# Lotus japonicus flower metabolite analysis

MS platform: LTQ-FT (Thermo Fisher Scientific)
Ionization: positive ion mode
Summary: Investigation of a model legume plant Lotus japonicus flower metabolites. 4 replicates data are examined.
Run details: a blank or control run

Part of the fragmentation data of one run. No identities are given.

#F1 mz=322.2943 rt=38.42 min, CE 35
strong (>30%): 148.965 187.101 248.920 268.200 277.153 279.306 280.099 280.934 282.152 287.135 302.987 304.165 305.195
medium (5-30%): 125.035 154.126 190.922 193.089 205.032 234.153 236.978 261.079 266.124 269.147 274.981 275.931 292.910 294.801 320.683

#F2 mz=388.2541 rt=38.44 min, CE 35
strong (>30%): 371.150
medium (5-30%): 372.312

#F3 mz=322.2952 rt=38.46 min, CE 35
strong (>30%): 249.167 268.251 275.113 277.088 279.218 280.048 281.007 282.131 287.179 303.193 305.223
medium (5-30%): 96.994 99.090 149.172 156.135 159.087 205.123 221.152 226.920 247.289 260.849 267.164 269.200 276.273 292.155 296.192 302.055 314.196

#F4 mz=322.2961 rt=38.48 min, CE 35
strong (>30%): 268.151 277.216 280.961 282.033 303.195 304.271 305.150 312.741
medium (5-30%): 107.053 148.855 158.932 190.813 204.899 209.087 229.192 263.123 263.956 264.916 267.230 275.208 278.189 279.769 285.210 287.166 293.278 295.136 298.193 314.380

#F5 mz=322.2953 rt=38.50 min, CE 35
strong (>30%): 249.101 268.107 277.126 279.901 280.953 303.022 305.032
medium (5-30%): 124.882 149.141 170.865 199.177 212.181 231.119 232.877 261.047 263.105 265.985 266.983 275.300 276.340 281.994 287.301 293.217 297.145 299.289 304.110 307.217 312.719

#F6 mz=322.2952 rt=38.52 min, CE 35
strong (>30%): 275.081 277.187 280.973 282.100 303.101 304.195 305.056
medium (5-30%): 170.915 191.223 206.854 209.200 212.198 236.901 247.825 249.039 251.200 259.020 263.033 266.334 268.304 276.178 279.267 280.132 284.263 287.269 295.084 302.034 320.767

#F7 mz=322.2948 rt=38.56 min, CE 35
strong (>30%): 263.103 268.188 277.143 280.217 281.002 282.090 287.267 303.087 305.026
medium (5-30%): 149.159 150.175 155.830 160.115 214.998 233.171 235.217 249.243 251.247 261.782 265.291 266.273 269.080 275.235 279.337 294.315 299.989 310.871 314.108

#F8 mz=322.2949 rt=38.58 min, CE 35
strong (>30%): 268.100 275.105 277.168 279.924 281.042 281.963 287.287 303.086 305.099
medium (5-30%): 155.124 159.112 190.969 204.898 209.123 220.807 228.916 233.188 243.066 249.021 262.981 276.072 278.210 289.313 299.860 301.958 304.131 306.238 308.274

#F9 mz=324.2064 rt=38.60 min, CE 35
strong (>30%): 268.123
medium (5-30%): 269.267
weak (<5%): 212.147 278.979

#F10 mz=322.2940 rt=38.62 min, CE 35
strong (>30%): 268.253 274.929 276.910 279.690 280.827 282.069 287.077 303.015 304.272 305.070
medium (5-30%): 129.994 140.995 149.060 185.238 193.242 196.966 218.045 231.788 245.289 249.000 251.007 263.108 277.893 285.338 286.109 295.059 308.259 313.222

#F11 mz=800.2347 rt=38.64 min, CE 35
strong (>30%): 664.284 682.237 752.750 753.772 780.947 787.917
medium (5-30%): 472.184 614.839 663.657 675.137 708.924 715.863 719.947 731.059 732.669 736.645 742.586 745.227 755.162 763.630 779.495 782.320 791.071
weak (<5%): 713.959

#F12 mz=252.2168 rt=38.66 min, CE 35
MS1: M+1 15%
strong (>30%): 207.130
medium (5-30%): 208.131

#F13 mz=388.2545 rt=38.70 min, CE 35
strong (>30%): 371.161
medium (5-30%): 372.174

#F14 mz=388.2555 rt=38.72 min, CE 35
strong (>30%): 371.149
medium (5-30%): 372.153

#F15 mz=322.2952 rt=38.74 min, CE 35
strong (>30%): 130.017 249.147 268.196 276.148 277.099 280.175 281.024 282.079 303.115 305.202
medium (5-30%): 109.144 149.041 153.171 173.105 196.097 202.232 239.916 252.958 257.140 263.052 264.858 275.102 279.258 284.995 287.173 292.981 299.912 304.231

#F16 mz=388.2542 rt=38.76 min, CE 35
strong (>30%): 371.161
medium (5-30%): 372.302

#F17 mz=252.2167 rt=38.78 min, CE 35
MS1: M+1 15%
strong (>30%): 207.112
medium (5-30%): 208.101

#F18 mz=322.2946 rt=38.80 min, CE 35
strong (>30%): 268.262 277.050 281.041 281.982 303.061 304.135 305.069
medium (5-30%): 149.081 190.998 193.078 209.205 224.951 249.128 256.868 266.203 267.271 275.139 276.201 280.037 284.352 285.135 287.178 288.004 297.850 298.809 301.297 307.866 319.012

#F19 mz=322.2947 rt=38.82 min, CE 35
strong (>30%): 265.129 268.204 277.133 280.181 281.004 298.839 303.133 304.124 305.044
medium (5-30%): 171.936 177.029 190.860 213.104 247.156 249.129 260.205 262.951 266.234 269.175 275.225 276.160 279.124 282.175 285.280 286.988 288.827 293.291 306.034

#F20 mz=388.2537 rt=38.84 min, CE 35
strong (>30%): 371.130
medium (5-30%): 372.203

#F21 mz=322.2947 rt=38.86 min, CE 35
strong (>30%): 149.118 249.183 268.240 274.858 277.174 279.964 280.993 287.290 303.078 304.318
medium (5-30%): 190.883 195.056 196.100 208.756 215.104 235.066 251.019 252.831 260.786 269.251 279.063 282.032 283.084 294.851 300.306 305.237 305.935 314.797

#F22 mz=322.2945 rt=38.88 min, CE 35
strong (>30%): 268.196 276.996 279.861 282.064 303.207 304.156
medium (5-30%): 149.053 156.104 173.902 190.890 193.891 197.973 203.191 235.140 249.202 251.152 253.214 262.836 266.012 274.938 276.028 278.141 281.071 287.107 292.946 299.816 301.944 305.086

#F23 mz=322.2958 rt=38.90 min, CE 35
strong (>30%): 268.158 277.054 279.853 280.835 303.098 305.216
medium (5-30%): 109.142 147.067 149.122 172.931 209.258 211.209 249.020 251.169 254.860 263.086 264.940 274.930 276.242 278.895 281.720 285.300 287.028 308.775 309.707
weak (<5%): 219.105 243.971 245.212

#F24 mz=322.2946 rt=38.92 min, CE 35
strong (>30%): 268.179 275.144 276.930 281.068 282.172 287.303 303.049 305.164
medium (5-30%): 123.047 124.865 175.110 191.055 204.951 209.026 211.965 213.198 218.769 235.875 249.202 251.317 263.187 265.130 266.242 278.169 280.268 299.781 304.033 306.251

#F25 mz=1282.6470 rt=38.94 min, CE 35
strong (>30%): 992.964 1094.357 1245.132 1247.467 1261.701 1264.973
medium (5-30%): 1264.224

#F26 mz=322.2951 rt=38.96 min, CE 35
strong (>30%): 249.025 268.090 275.094 277.118 279.988 280.923 281.953 303.099 305.132
medium (5-30%): 149.177 181.091 186.077 191.004 193.031 209.072 215.245 232.997 257.718 259.221 266.216 276.244 278.032 279.210 286.209 287.218 296.055 299.165 301.988

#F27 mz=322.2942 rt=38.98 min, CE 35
strong (>30%): 268.154 275.002 277.014 281.063 282.234 303.249 305.165
medium (5-30%): 100.008 149.049 191.082 197.247 205.080 209.007 212.265 220.150 249.093 261.308 263.257 265.307 267.303 279.221 279.882 285.058 286.951 295.048 299.896 304.291 311.240

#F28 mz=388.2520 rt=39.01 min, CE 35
strong (>30%): 371.113
medium (5-30%): 372.245

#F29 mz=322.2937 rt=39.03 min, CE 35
strong (>30%): 190.926 268.321 277.072 279.943 280.806 302.976 304.229 305.189
medium (5-30%): 149.121 192.170 235.030 239.193 249.066 250.169 255.053 259.141 265.185 266.088 269.196 275.211 276.125 279.016 282.312 284.795 286.689 287.308 305.883 312.725

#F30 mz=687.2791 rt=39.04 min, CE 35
strong (>30%): 269.257 430.985 551.194 571.263
medium (5-30%): 326.682 339.257 341.227 342.065 343.147 344.070 423.172 429.305 430.050 431.932 457.979 507.085 530.592 560.711 568.166 572.259 573.878 595.619 640.604 642.084 642.821 652.178 665.948 668.424

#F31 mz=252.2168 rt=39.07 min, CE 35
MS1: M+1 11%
strong (>30%): 207.089
medium (5-30%): 208.118

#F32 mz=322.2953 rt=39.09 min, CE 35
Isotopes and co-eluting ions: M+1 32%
strong (>30%): 149.184 268.268 277.066 281.953 287.123 303.298 303.998
medium (5-30%): 155.935 173.107 190.893 205.239 235.136 249.117 250.142 258.987 261.059 263.160 266.093 274.922 279.349 285.731 298.040 300.323 304.988
weak (<5%): 209.153 220.984 265.151 287.749

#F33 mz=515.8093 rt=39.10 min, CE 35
strong (>30%): 254.836 295.289 468.912 470.222 472.446 489.350 497.470
medium (5-30%): 230.817 299.168 305.341 322.722 330.701 379.157 380.954 400.967 409.094 416.986 435.140 440.893 443.226 449.057 457.015 470.934 473.263 481.207 491.516 496.684 499.236

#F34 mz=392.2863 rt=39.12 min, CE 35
strong (>30%): 149.003
medium (5-30%): 150.146 166.938 278.944
weak (<5%): 280.050

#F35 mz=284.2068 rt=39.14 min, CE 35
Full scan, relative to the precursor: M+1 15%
strong (>30%): 239.099
medium (5-30%): 240.119

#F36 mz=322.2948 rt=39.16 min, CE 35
strong (>30%): 275.162 276.846 280.990 303.069 304.988
medium (5-30%): 143.145 149.056 156.146 191.199 234.963 236.184 237.154 249.198 251.316 261.168 265.161 266.169 268.111 279.867 281.793 285.152 286.182 287.354 294.706 301.080 304.102 312.157
weak (<5%): 240.068

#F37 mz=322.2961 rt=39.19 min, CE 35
strong (>30%): 277.185 279.103 280.730 282.059 287.182 303.199 304.947
medium (5-30%): 124.906 126.124 149.031 190.972 193.215 209.053 232.247 235.160 239.215 248.974 259.210 263.217 265.131 268.111 269.073 274.850 276.239 279.906 299.991 302.355 304.264

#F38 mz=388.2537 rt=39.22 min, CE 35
strong (>30%): 371.147
medium (5-30%): 372.280

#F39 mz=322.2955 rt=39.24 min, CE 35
strong (>30%): 268.152 276.982 279.730 282.010 303.137 305.105
medium (5-30%): 149.057 177.156 193.196 207.051 209.252 235.029 249.204 251.148 259.194 265.131 271.008 275.139 277.827 280.892 287.181 292.921 293.766 304.086 306.222
weak (<5%): 156.039 212.100 245.304

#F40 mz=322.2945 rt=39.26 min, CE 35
strong (>30%): 268.275 277.021 280.971 303.084 305.112
medium (5-30%): 149.055 167.015 190.913 209.025 233.055 234.928 237.152 249.141 252.946 258.971 260.046 261.091 265.067 274.905 275.910 278.004 279.204 279.877 282.194 284.113 285.196 287.238 303.867

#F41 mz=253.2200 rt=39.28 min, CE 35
strong (>30%): 207.102
medium (5-30%): 208.147

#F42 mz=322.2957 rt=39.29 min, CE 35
strong (>30%): 268.177 277.101 280.965 303.065 305.239
medium (5-30%): 125.021 191.042 227.165 229.217 234.826 240.163 245.206 247.130 249.194 254.804 258.759 260.136 275.111 276.139 278.075 279.715 281.963 287.183 293.142 296.879 299.813 305.960
weak (<5%): 192.150

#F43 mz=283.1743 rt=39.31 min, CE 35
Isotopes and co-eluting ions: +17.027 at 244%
strong (>30%): 239.093

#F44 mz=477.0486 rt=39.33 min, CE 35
strong (>30%): 459.175 460.203
medium (5-30%): 317.296 341.209 430.862 441.173
weak (<5%): 353.166

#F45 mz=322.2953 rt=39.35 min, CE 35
strong (>30%): 149.029 275.055 277.051 282.079 287.137 303.107 304.161 305.084
medium (5-30%): 159.148 175.199 206.860 231.163 235.220 249.204 250.285 262.956 266.131 268.299 275.882 278.219 279.261 280.193 281.104 283.047 286.353 292.958 298.869 316.885

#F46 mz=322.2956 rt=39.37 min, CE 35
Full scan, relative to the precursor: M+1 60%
strong (>30%): 268.196 277.071 280.940 287.253 303.115 305.223
medium (5-30%): 125.049 149.066 190.801 204.797 209.084 235.103 249.155 262.994 275.280 276.046 277.974 279.060 280.175 282.105 297.961 301.048 304.357
weak (<5%): 114.075 141.132 175.115 197.103 218.999

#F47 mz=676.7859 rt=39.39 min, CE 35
strong (>30%): 476.992 485.255 540.973 586.252 630.475 631.646 659.539
medium (5-30%): 261.128 345.078 365.261 421.040 482.881 503.457 516.074 531.761 538.665 547.489 555.301 572.356 593.000 594.997 608.782 629.572 634.527 647.575
weak (<5%): 568.802

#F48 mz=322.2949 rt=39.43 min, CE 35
strong (>30%): 268.165 276.859 280.027 280.888 282.062 305.146
medium (5-30%): 148.892 156.098 197.052 197.930 204.170 232.809 235.143 236.269 241.122 249.227 254.068 259.176 262.985 275.043 275.967 279.068 285.003 287.015 301.344 302.671 303.286 304.247

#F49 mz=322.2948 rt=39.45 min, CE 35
strong (>30%): 234.998 268.250 275.978 277.110 281.111 282.163 303.071 305.119
medium (5-30%): 124.938 148.999 191.176 209.264 251.272 251.999 259.209 263.054 265.140 266.197 266.851 269.077 275.159 278.981 286.693 292.862 293.678 302.328 304.167 306.055

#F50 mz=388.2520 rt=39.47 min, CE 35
strong (>30%): 371.172
medium (5-30%): 372.226

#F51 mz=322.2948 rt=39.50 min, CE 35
strong (>30%): 268.218 275.980 277.030 281.047 282.065 287.269 301.083 303.305
medium (5-30%): 113.119 172.944 177.156 190.846 221.117 235.224 251.283 260.022 260.986 263.135 265.283 275.084 279.197 280.051 282.688 285.066 296.259 299.870 305.329 308.752
